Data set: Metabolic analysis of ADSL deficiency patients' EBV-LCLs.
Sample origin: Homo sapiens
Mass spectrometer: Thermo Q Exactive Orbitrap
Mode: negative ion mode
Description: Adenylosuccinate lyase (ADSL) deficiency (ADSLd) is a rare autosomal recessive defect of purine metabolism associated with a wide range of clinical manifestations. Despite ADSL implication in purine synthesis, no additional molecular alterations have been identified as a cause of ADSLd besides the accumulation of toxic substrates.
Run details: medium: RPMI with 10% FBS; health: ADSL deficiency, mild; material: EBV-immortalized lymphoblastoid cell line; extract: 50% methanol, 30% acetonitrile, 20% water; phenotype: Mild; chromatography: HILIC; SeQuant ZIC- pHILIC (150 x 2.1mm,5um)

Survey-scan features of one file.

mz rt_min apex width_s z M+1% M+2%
125.900 8.02 3.1e5 19 - - -
78.919 8.02 2.7e5 74 - - -
76.970 8.05 3.6e5 25 - - -
80.917 8.05 3.0e5 11 - - -
217.049 8.07 4.4e5 34 1 8 -
73.030 8.07 4.4e5 6 - - -
122.968 8.07 1.8e5 128 - - -
346.118 8.07 1.6e5 16 - - -
95.976 8.07 1.2e5 16 - - -
351.178 8.07 1.0e5 26 - - -
93.019 8.07 8.7e4 80 - - -
262.996 8.11 3.9e5 33 - - -
142.051 8.11 1.6e5 13 - - -
94.993 8.11 5.7e4 19 - - -
419.205 8.13 7.6e4 32 - - -
123.045 8.13 5.0e4 52 - - -
243.046 8.13 4.8e4 14 - - -
73.030 8.15 4.9e5 5 - - -
154.051 8.15 5.9e4 129 - - -
337.907 8.15 5.8e4 105 - - -
219.046 8.17 1.4e5 33 - - -
219.186 8.17 1.0e5 15 - - -
100.041 8.19 3.3e5 145 - - -
184.968 8.19 2.9e5 128 - - -
267.025 8.19 1.1e5 16 - - -
244.067 8.22 3.9e5 30 - - -
219.164 8.22 1.1e5 24 - - -
179.056 8.24 3.5e5 28 - - -
80.917 8.24 2.9e5 8 - - -
168.050 8.24 2.0e5 233 - - -
260.998 8.26 4.0e5 34 - - -
172.024 8.26 4.8e4 24 - - -
188.939 8.28 2.5e5 120 - - -
167.058 8.28 2.3e5 217 - - -
140.978 8.28 1.1e5 127 - - -
140.919 8.30 1.5e5 129 - - -
784.151 8.30 7.7e4 20 - - -
173.093 8.32 5.1e5 19 1 8 -
290.030 8.32 8.7e4 101 - - -
94.990 8.32 5.5e4 23 - - -
173.082 8.34 1.3e5 33 - - -
216.831 8.34 8.3e4 11 - - -
80.917 8.38 3.1e5 48 - - -
219.207 8.38 6.7e4 28 - - -
192.911 8.38 6.1e4 30 - - -
219.185 8.40 1.1e5 35 - - -
126.056 8.40 7.3e4 123 - - -
234.922 8.40 6.3e4 78 - - -
128.035 8.42 3.9e5 28 - - -
173.957 8.42 3.9e5 108 - - -
125.900 8.42 3.3e5 25 - - -
174.955 8.42 2.6e5 105 - - -
142.051 8.42 1.7e5 13 - - -
166.957 8.42 1.7e5 125 - - -
250.037 8.42 1.3e5 125 - - -
272.922 8.42 7.4e4 48 - - -
211.098 8.42 5.4e4 49 - - -
78.919 8.45 2.4e5 6 - - -
108.022 8.45 7.8e4 108 - - -
228.932 8.47 5.1e5 119 - - -
154.947 8.51 5.3e5 109 - - -
294.904 8.51 2.3e5 89 - - -
312.012 8.51 1.3e5 85 - - -
142.051 8.53 1.5e5 6 - - -
312.915 8.53 1.0e5 86 - - -
134.973 8.53 7.9e4 123 - - -
73.030 8.55 5.0e5 32 - - -
206.950 8.55 1.4e5 123 - - -
76.970 8.57 3.2e5 8 - - -
155.947 8.57 6.0e4 71 - - -
204.099 8.57 5.9e4 18 - - -
94.993 8.57 5.2e4 9 - - -
252.884 8.59 1.5e5 96 3 38 -
178.072 8.59 1.1e5 27 - - -
208.098 8.59 6.8e4 39 - - -
176.817 8.61 2.6e5 103 - - -
222.765 8.61 1.9e5 57 - - -
131.046 8.61 1.1e5 21 - - -
191.020 8.61 6.1e4 24 - - -
235.954 8.64 2.3e5 105 - - -
220.767 8.64 7.8e4 63 - - -
94.984 8.64 7.2e4 32 - - -
174.962 8.64 6.6e4 78 - - -
268.740 8.64 5.7e4 54 - - -
125.900 8.66 2.7e5 9 - - -
224.763 8.66 1.3e5 58 - - -
377.983 8.66 8.6e4 75 - - -
114.902 8.66 7.1e4 103 - - -
94.971 8.66 5.8e4 18 - - -
266.741 8.66 5.5e4 102 - - -
206.047 8.68 2.0e5 128 - - -
272.883 8.68 1.2e5 104 - - -
95.980 8.70 5.4e5 9 - - -
76.970 8.70 3.7e5 13 - - -
78.919 8.70 2.6e5 15 - - -
319.004 8.70 6.3e4 24 - - -
280.029 8.70 6.0e4 8 - - -
221.067 8.70 5.5e4 27 - - -
123.009 8.70 5.0e4 21 - - -
146.966 8.72 2.0e5 97 - - -
283.078 8.72 5.6e4 39 - - -
180.813 8.74 2.1e5 71 - - -
400.868 8.74 1.4e5 76 - - -
149.046 8.74 6.8e4 34 - - -
94.993 8.74 5.7e4 11 - - -
162.960 8.76 5.4e5 120 - - -
178.815 8.76 4.3e5 97 - - -
78.919 8.76 2.5e5 22 - - -
254.882 8.76 1.6e5 98 - - -
114.936 8.76 1.1e5 49 - - -
321.002 8.76 6.9e4 24 - - -
275.054 8.76 6.7e4 24 - - -
118.051 8.78 6.6e5 5 - - -
302.073 8.78 1.5e5 25 - - -
197.055 8.78 9.2e4 23 - - -
268.925 8.78 8.7e4 78 - - -
310.903 8.78 8.4e4 91 - - -
195.042 8.78 5.3e4 24 - - -
334.897 8.80 1.9e5 86 - - -
211.001 8.80 1.6e5 16 - - -
313.931 8.80 1.1e5 92 - - -
73.030 8.82 4.5e5 9 - - -
121.066 8.82 5.7e4 14 - - -
139.040 8.82 5.2e4 59 - - -
330.862 8.82 4.9e4 58 - - -
233.924 8.85 9.7e4 96 - - -
260.980 8.85 9.3e4 27 - - -
222.915 8.85 6.3e4 58 - - -
160.849 8.85 5.8e4 50 - - -
241.108 8.85 4.8e4 18 - - -
125.900 8.87 3.2e5 16 - - -
258.982 8.87 1.0e5 27 - - -
239.077 8.87 8.5e4 30 - - -
131.071 8.87 8.3e4 211 - - -
244.906 8.87 6.2e4 105 - - -
156.943 8.91 1.0e5 109 - - -
203.029 8.93 1.2e5 11 - - -
242.052 8.93 1.1e5 27 - - -
202.033 8.93 8.5e4 13 - - -
285.990 8.93 6.4e4 9 - - -
351.962 8.93 5.9e4 9 - - -
168.067 8.93 4.8e4 43 - - -
215.033 8.95 8.4e4 30 - - -
76.970 8.97 3.3e5 18 - - -
259.091 8.97 1.8e5 10 - - -
245.997 8.97 8.3e4 11 - - -
358.136 8.97 8.1e4 9 - - -
180.025 8.97 6.5e4 8 - - -
126.003 8.99 4.9e5 5 - - -
158.043 8.99 1.3e5 17 - - -
335.936 8.99 1.1e5 13 - - -
369.994 8.99 8.6e4 14 - - -
219.167 8.99 8.6e4 9 - - -
383.115 8.99 7.7e4 13 - - -
118.047 8.99 5.4e4 11 - - -
140.035 8.99 5.1e4 21 - - -
298.115 9.01 4.3e5 14 - - -
290.088 9.01 1.7e5 15 - - -
72.009 9.01 1.2e5 19 - - -
386.183 9.01 5.5e4 30 - - -
411.090 9.01 5.3e4 21 - - -
265.048 9.04 2.8e5 10 - - -
378.098 9.04 2.0e5 19 - - -
375.929 9.04 7.0e4 9 - - -
219.207 9.04 6.8e4 19 - - -
253.086 9.04 4.8e4 8 - - -
85.013 9.04 4.8e4 14 - - -
364.093 9.06 1.8e5 15 - - -
293.016 9.06 8.3e4 11 - - -
73.030 9.08 4.7e5 15 - - -
269.964 9.08 2.4e5 14 - - -
229.972 9.08 1.4e5 25 - - -
124.040 9.08 1.2e5 155 - - -
188.545 9.08 9.0e4 8 - - -
125.900 9.10 3.4e5 10 - - -
308.099 9.10 2.9e5 16 - - -
416.962 9.10 8.7e4 8 - - -
313.051 9.10 8.0e4 14 - - -
305.045 9.10 8.0e4 30 - - -
219.142 9.10 6.9e4 53 - - -
172.062 9.10 6.2e4 69 - - -
281.140 9.10 4.8e4 10 - - -
124.002 9.12 4.6e5 18 - - -
297.135 9.12 5.4e4 15 - - -
171.031 9.12 5.3e4 11 - - -
310.997 9.14 2.4e5 24 - - -
195.906 9.14 2.0e5 5 - - -
146.046 9.14 1.6e5 15 - - -
143.916 9.14 1.5e5 7 - - -
345.098 9.14 1.3e5 26 - - -
240.144 9.14 1.3e5 192 - - -
117.929 9.14 9.7e4 5 - - -
176.056 9.14 9.2e4 63 - - -
112.999 9.14 5.3e4 16 - - -
306.086 9.14 5.0e4 9 - - -
124.021 9.16 4.0e5 19 - - -
124.000 9.16 1.6e5 18 - - -
124.045 9.16 1.0e5 15 - - -
145.062 9.16 7.5e4 9 - - -
329.103 9.16 7.1e4 11 - - -
111.947 9.16 6.3e4 14 - - -
229.108 9.16 5.1e4 19 - - -
147.030 9.18 4.2e5 42 - - -
125.900 9.18 2.9e5 9 - - -
124.040 9.18 1.1e5 9 - - -
168.030 9.18 5.0e4 14 - - -
103.999 9.20 5.6e5 24 - - -
79.957 9.20 3.0e5 18 - - -
298.972 9.20 2.6e5 23 - - -
521.034 9.20 2.4e5 14 - - -
543.016 9.20 2.1e5 18 - - -
334.082 9.20 2.0e5 18 - - -
499.052 9.20 1.7e5 13 - - -
668.031 9.20 1.1e5 11 - - -
272.008 9.20 1.1e5 20 - - -
151.076 9.20 6.6e4 6 - - -
252.169 9.20 5.2e4 13 - - -
130.051 9.22 5.1e5 6 - - -
335.096 9.22 2.8e5 21 - - -
646.049 9.22 1.3e5 13 - - -
197.976 9.22 9.5e4 19 - - -
419.997 9.22 5.1e4 14 - - -
125.900 9.25 3.3e5 16 - - -
79.957 9.25 1.3e5 20 - - -
624.067 9.25 9.0e4 8 - - -
793.047 9.25 8.6e4 8 - - -
163.077 9.25 5.4e4 16 - - -
80.012 9.27 4.0e5 96 - - -
125.004 9.27 3.2e5 19 - - -
299.969 9.27 2.4e5 23 - - -
203.834 9.27 1.8e5 25 - - -
123.970 9.27 1.3e5 9 - - -
357.940 9.27 9.2e4 18 - - -
114.936 9.27 9.0e4 39 - - -
690.013 9.27 8.8e4 6 - - -
279.233 9.27 6.8e4 45 - - -
121.992 9.27 6.5e4 14 - - -
506.218 9.27 5.6e4 11 - - -
283.119 9.27 5.6e4 35 - - -
124.011 9.29 5.1e5 18 - - -
115.040 9.29 4.7e5 88 - - -
207.990 9.29 3.8e5 19 - - -
123.992 9.29 3.7e5 10 - - -
124.013 9.29 2.8e5 18 - - -
418.001 9.29 2.8e5 19 - - -
187.098 9.29 8.5e4 18 - - -
106.981 9.29 7.4e4 19 - - -
155.035 9.29 6.8e4 23 - - -
165.996 9.29 5.3e4 9 - - -
215.838 9.29 4.9e4 11 - - -
150.002 9.29 4.8e4 16 - - -
273.000 9.31 2.4e5 20 - - -
376.969 9.31 1.9e5 25 - - -
564.998 9.31 1.8e5 16 - - -
457.994 9.31 1.4e5 20 - - -
219.186 9.31 1.2e5 77 - - -
396.019 9.31 1.1e5 14 - - -
139.023 9.31 8.4e4 196 - - -
771.064 9.31 7.1e4 10 - - -
219.143 9.31 6.4e4 15 - - -
127.015 9.31 5.9e4 28 - - -
815.026 9.31 4.8e4 10 - - -
375.950 9.33 3.7e5 24 1 21 19
219.164 9.33 1.3e5 50 - - -
194.049 9.33 1.2e5 12 - - -
207.103 9.33 9.8e4 77 - - -
244.119 9.33 8.3e4 9 - - -
711.995 9.33 6.4e4 5 - - -
286.978 9.33 6.2e4 6 - - -
523.965 9.33 5.0e4 9 - - -
99.082 9.33 4.9e4 15 - - -
304.071 9.35 5.0e5 26 1 10 -
247.982 9.35 1.6e5 29 - - -
124.040 9.35 1.2e5 51 - - -
169.123 9.35 7.2e4 14 - - -
154.051 9.35 5.4e4 11 - - -
335.936 9.37 8.8e4 11 - - -
416.961 9.37 7.2e4 11 - - -
181.087 9.37 7.0e4 11 - - -
436.113 9.39 8.8e4 11 - - -
297.244 9.39 5.7e4 7 - - -
73.030 9.41 5.1e5 20 - - -
208.985 9.41 3.2e5 16 - - -
130.045 9.41 8.0e4 4 - - -
383.012 9.41 7.8e4 9 - - -
321.050 9.43 1.4e5 14 - - -
219.186 9.43 1.1e5 30 - - -
260.980 9.43 7.7e4 19 - - -
317.040 9.43 7.2e4 9 - - -
94.993 9.43 6.8e4 16 - - -
371.066 9.43 5.6e4 24 - - -
174.077 9.43 5.4e4 15 - - -
258.982 9.45 7.6e4 19 - - -
277.048 9.48 4.3e5 10 - - -
76.970 9.48 3.6e5 19 - - -
242.052 9.48 1.1e5 20 - - -
170.043 9.50 5.8e5 14 - - -
254.026 9.50 1.3e5 12 - - -
199.007 9.50 1.3e5 53 - - -
389.056 9.50 7.7e4 7 - - -
192.026 9.50 7.7e4 12 - - -
305.016 9.50 7.1e4 11 - - -
190.010 9.50 6.1e4 9 - - -
203.093 9.50 5.8e4 55 - - -
167.071 9.50 5.6e4 49 - - -
283.091 9.52 5.4e5 11 1 14 9
261.109 9.52 1.8e5 9 - - -
276.008 9.52 1.3e5 10 - - -
131.048 9.52 8.6e4 12 - - -
257.998 9.52 6.9e4 9 - - -
381.994 9.52 6.6e4 10 - - -
216.088 9.52 6.3e4 16 - - -
225.077 9.52 6.2e4 41 - - -
417.189 9.52 5.6e4 6 - - -
161.057 9.52 4.8e4 14 - - -
125.900 9.54 3.0e5 10 - - -
214.033 9.54 2.5e5 15 - - -
201.077 9.54 1.3e5 174 - - -
215.028 9.54 1.2e5 12 - - -
170.102 9.54 1.2e5 56 - - -
341.980 9.54 1.1e5 14 - - -
262.145 9.54 9.4e4 39 - - -
181.072 9.54 9.4e4 40 - - -
158.046 9.54 9.1e4 17 - - -
215.033 9.54 7.6e4 17 - - -
220.083 9.54 7.3e4 41 - - -
219.087 9.54 6.2e4 10 - - -
245.126 9.56 1.4e5 12 - - -
215.093 9.56 1.3e5 80 - - -
130.055 9.56 1.2e5 10 - - -
226.039 9.56 1.0e5 10 - - -
271.119 9.56 6.1e4 40 - - -
306.013 9.56 6.1e4 14 - - -
297.135 9.56 5.3e4 74 - - -
307.103 9.56 5.1e4 11 - - -
94.993 9.58 9.2e4 10 - - -
196.098 9.58 8.3e4 56 - - -
218.067 9.58 5.8e4 25 - - -
76.970 9.60 4.0e5 7 - - -
164.035 9.60 2.8e5 161 - - -
211.098 9.60 7.3e4 61 - - -
241.081 9.60 7.1e4 9 - - -
463.195 9.60 5.7e4 16 - - -
139.007 9.60 5.4e4 21 - - -
194.059 9.60 5.1e4 12 - - -
146.966 9.62 1.3e5 36 - - -
313.932 9.62 9.6e4 35 - - -
94.977 9.62 8.9e4 18 - - -
283.103 9.62 8.1e4 10 - - -
288.121 9.62 7.6e4 14 - - -
125.024 9.62 5.9e4 53 - - -
229.083 9.62 5.4e4 30 - - -
190.072 9.62 5.3e4 31 - - -
210.932 9.62 4.8e4 29 - - -
262.006 9.64 2.5e5 12 - - -
206.047 9.64 1.5e5 46 - - -
302.073 9.64 1.2e5 19 - - -
239.077 9.64 1.0e5 18 - - -
207.087 9.64 7.4e4 43 - - -
120.046 9.64 7.1e4 189 - - -
275.054 9.64 6.9e4 11 - - -
183.066 9.64 6.1e4 15 - - -
186.077 9.64 4.9e4 50 - - -
173.957 9.66 5.1e5 41 1 22 -
76.970 9.66 4.1e5 5 - - -
174.955 9.66 3.8e5 43 - - -
162.960 9.66 3.7e5 40 - - -
156.067 9.66 1.8e5 243 - - -
188.939 9.66 1.7e5 38 - - -
242.104 9.66 1.6e5 83 - - -
84.991 9.66 6.9e4 34 - - -
88.043 9.66 5.3e4 11 - - -
214.045 9.66 5.3e4 10 - - -
192.911 9.66 4.8e4 30 - - -
235.954 9.68 2.2e5 45 - - -
162.077 9.68 1.7e5 13 - - -
192.037 9.68 1.3e5 13 - - -
252.884 9.68 1.2e5 39 3 46 -
208.935 9.68 1.1e5 36 - - -
233.924 9.68 1.1e5 40 - - -
149.045 9.68 1.1e5 25 - - -
83.036 9.68 8.7e4 59 - - -
234.922 9.68 7.4e4 14 - - -
154.037 9.68 7.1e4 34 - - -
117.929 9.68 5.8e4 43 - - -
269.140 9.68 5.7e4 44 - - -
290.030 9.68 5.5e4 28 - - -
204.913 9.68 4.9e4 21 - - -
299.114 9.68 4.8e4 12 - - -
135.045 9.70 2.7e5 333 - - -
152.044 9.70 2.6e5 13 - - -
193.072 9.70 1.6e5 161 - - -
328.028 9.70 1.2e5 19 - - -
258.009 9.70 1.1e5 13 - - -
298.001 9.70 7.8e4 9 - - -
259.082 9.70 7.3e4 21 - - -
239.040 9.70 6.9e4 20 - - -
411.090 9.70 6.6e4 43 - - -
283.079 9.70 6.4e4 33 - - -
312.915 9.70 5.4e4 26 - - -
